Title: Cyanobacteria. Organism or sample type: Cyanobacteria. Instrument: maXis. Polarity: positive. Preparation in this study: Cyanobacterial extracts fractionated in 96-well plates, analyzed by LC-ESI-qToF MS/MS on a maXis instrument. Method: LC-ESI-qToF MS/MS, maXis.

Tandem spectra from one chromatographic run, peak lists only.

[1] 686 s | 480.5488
peaks:
  61.9369: 7
  100.0830: 6
  133.0980: 5
  199.0983: 5
  215.0863: 6
  226.8098: 5
  233.2880: 7
  238.2388: 5
  254.2829: 5
  255.2822: 5
  291.2201: 6
  336.8918: 6
  354.3667: 4
  392.7376: 6
  398.4818: 6
  411.2366: 5
  415.2300: 5
  419.2304: 6
  420.4008: 5
  441.2907: 12
  442.3005: 4
  446.2893: 5
  477.3299: 7
  478.2429: 4
  478.3138: 11
  478.3688: 5
  478.7822: 5
  480.5497: 100

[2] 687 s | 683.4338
peaks:
  136.1044: 7
  142.9382: 10
  158.9624: 7
  173.1576: 10
  209.1324: 8
  215.1447: 8
  219.9621: 12
  226.9482: 7
  229.2232: 9
  237.1127: 8
  243.1143: 8
  306.2103: 7
  338.2851: 9
  359.2504: 7
  361.0219: 7
  375.1307: 10
  375.9677: 7
  385.1423: 7
  388.8385: 7
  389.2546: 10
  390.2487: 7
  610.9116: 7
  613.3354: 10
  615.3465: 7
  652.4252: 7
  679.4667: 7
  681.4357: 10
  683.4316: 100

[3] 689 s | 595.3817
peaks:
  126.0617: 7
  158.9622: 11
  165.0877: 6
  185.1172: 7
  200.1024: 6
  206.1243: 6
  226.9494: 18
  242.2744: 7
  291.2263: 9
  331.1703: 8
  340.1882: 6
  362.9306: 8
  378.9031: 8
  429.3787: 8
  430.9012: 16
  445.1764: 7
  507.3256: 6
  520.5140: 7
  521.5817: 9
  525.2905: 10
  525.3659: 6
  526.2923: 9
  527.2983: 7
  534.5222: 10
  534.5848: 7
  563.3743: 9
  593.3668: 8
  595.3806: 100

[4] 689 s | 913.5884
peaks:
  158.9599: 9
  226.9527: 38
  294.9346: 10
  467.5326: 11
  469.3291: 31
  470.3207: 15
  480.5571: 11
  483.3492: 11
  494.5629: 98
  495.5655: 51
  495.6508: 9
  496.5583: 11
  496.5781: 10
  523.6009: 9
  573.1720: 8
  602.2264: 8
  631.3456: 10
  640.2821: 9
  659.3613: 10
  673.8654: 8
  722.4352: 8
  751.5169: 12
  773.5235: 12
  787.5323: 9
  909.6094: 10
  910.6379: 13
  911.5833: 9
  913.5811: 100

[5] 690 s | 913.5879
peaks:
  158.9878: 7
  226.9531: 24
  265.9662: 10
  324.0745: 6
  375.2868: 6
  404.9102: 11
  421.1419: 6
  455.3477: 7
  469.3239: 33
  469.4151: 8
  470.3253: 8
  492.6853: 6
  494.5663: 68
  495.3662: 7
  495.5755: 32
  515.3159: 10
  523.6219: 7
  633.2422: 13
  642.0986: 7
  658.3538: 9
  659.3616: 14
  660.3580: 7
  751.5238: 7
  773.5234: 10
  775.5336: 10
  775.6051: 7
  911.6966: 6
  913.5900: 100

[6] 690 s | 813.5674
peaks:
  109.0634: 10
  122.0915: 9
  151.0780: 12
  158.9636: 9
  161.1130: 10
  171.0669: 10
  188.9668: 10
  221.2225: 10
  223.1657: 9
  268.9418: 11
  268.9647: 12
  352.7966: 9
  353.2154: 9
  422.2414: 9
  430.9192: 14
  462.2412: 9
  463.9631: 9
  534.2634: 43
  535.2703: 100
  535.5627: 10
  536.2748: 34
  653.1862: 9
  710.5731: 9
  749.5114: 17
  810.5578: 11
  810.6266: 9
  811.5641: 12
  813.5632: 69

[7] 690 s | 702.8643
peaks:
  136.0819: 4
  142.1191: 4
  158.9635: 13
  192.1125: 4
  197.9747: 3
  226.9505: 31
  228.9622: 4
  257.0916: 6
  265.9655: 5
  295.0997: 4
  313.2623: 3
  336.2727: 4
  362.9273: 9
  367.9240: 3
  430.9127: 26
  499.9083: 4
  566.8881: 6
  634.4965: 5
  635.4961: 6
  647.3495: 4
  664.4303: 3
  698.4816: 9
  698.9886: 100
  699.4015: 3
  699.4901: 59
  699.6208: 5
  699.9892: 25
  700.4944: 10

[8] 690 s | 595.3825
peaks:
  149.1296: 6
  156.9864: 7
  226.9475: 17
  256.2129: 7
  266.2828: 8
  270.3087: 6
  278.2810: 10
  283.2876: 6
  301.1549: 7
  320.8594: 6
  322.3426: 6
  326.8717: 7
  362.9251: 10
  429.1856: 6
  430.3718: 6
  493.5472: 6
  509.1939: 6
  523.3031: 6
  525.2894: 10
  526.2869: 10
  534.5170: 10
  591.8600: 6
  592.4848: 6
  593.2722: 6
  593.3654: 7
  593.5074: 6
  593.6878: 6
  595.3804: 100

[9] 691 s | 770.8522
peaks:
  146.0659: 13
  158.9645: 23
  224.8846: 13
  226.9506: 100
  257.0929: 14
  285.2541: 12
  294.9367: 18
  313.2678: 18
  326.1847: 16
  333.1702: 13
  336.9154: 13
  359.8863: 15
  362.9199: 18
  363.0460: 14
  430.9114: 42
  441.3353: 13
  446.2116: 13
  497.3099: 20
  498.3177: 17
  498.9128: 40
  517.2803: 15
  518.2834: 14
  566.8950: 38
  568.8934: 12
  611.4608: 14
  634.5374: 15
  634.8713: 18
  714.4727: 13

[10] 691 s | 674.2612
peaks:
  122.0939: 7
  133.0826: 7
  142.9403: 9
  164.9197: 9
  173.1480: 12
  174.9361: 7
  184.9012: 8
  200.9507: 11
  215.1458: 9
  226.9491: 15
  233.1828: 9
  257.1025: 9
  265.9640: 12
  280.2307: 8
  362.9244: 21
  401.9382: 12
  404.9062: 7
  421.2427: 28
  422.2523: 11
  469.9238: 12
  493.2484: 8
  508.2806: 100
  509.2867: 15
  510.2950: 11
  605.4565: 8
  670.6526: 8
  671.3861: 8
  674.2603: 46

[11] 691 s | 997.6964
peaks:
  121.0995: 9
  158.9577: 13
  226.9501: 7
  245.1681: 9
  265.9742: 11
  288.1558: 8
  297.9856: 8
  301.2067: 8
  319.2199: 7
  335.2224: 12
  430.9173: 23
  432.3044: 8
  447.3938: 8
  449.8980: 7
  454.8466: 7
  575.5223: 12
  602.2040: 7
  685.4626: 31
  686.4716: 13
  687.4603: 8
  696.4515: 8
  698.3438: 7
  926.0861: 7
  993.6831: 13
  994.0741: 8
  994.7057: 10
  995.7102: 10
  997.6972: 100

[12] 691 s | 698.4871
peaks:
  117.0900: 1
  148.9280: 1
  226.9496: 4
  243.1809: 1
  265.9604: 1
  272.2159: 1
  301.7253: 1
  311.2936: 1
  354.3500: 1
  360.2415: 1
  362.9199: 2
  373.0771: 1
  430.9158: 5
  498.9023: 1
  566.8879: 3
  678.1530: 1
  694.4451: 1
  695.4526: 1
  696.0125: 4
  696.5191: 3
  696.6534: 1
  698.4893: 100
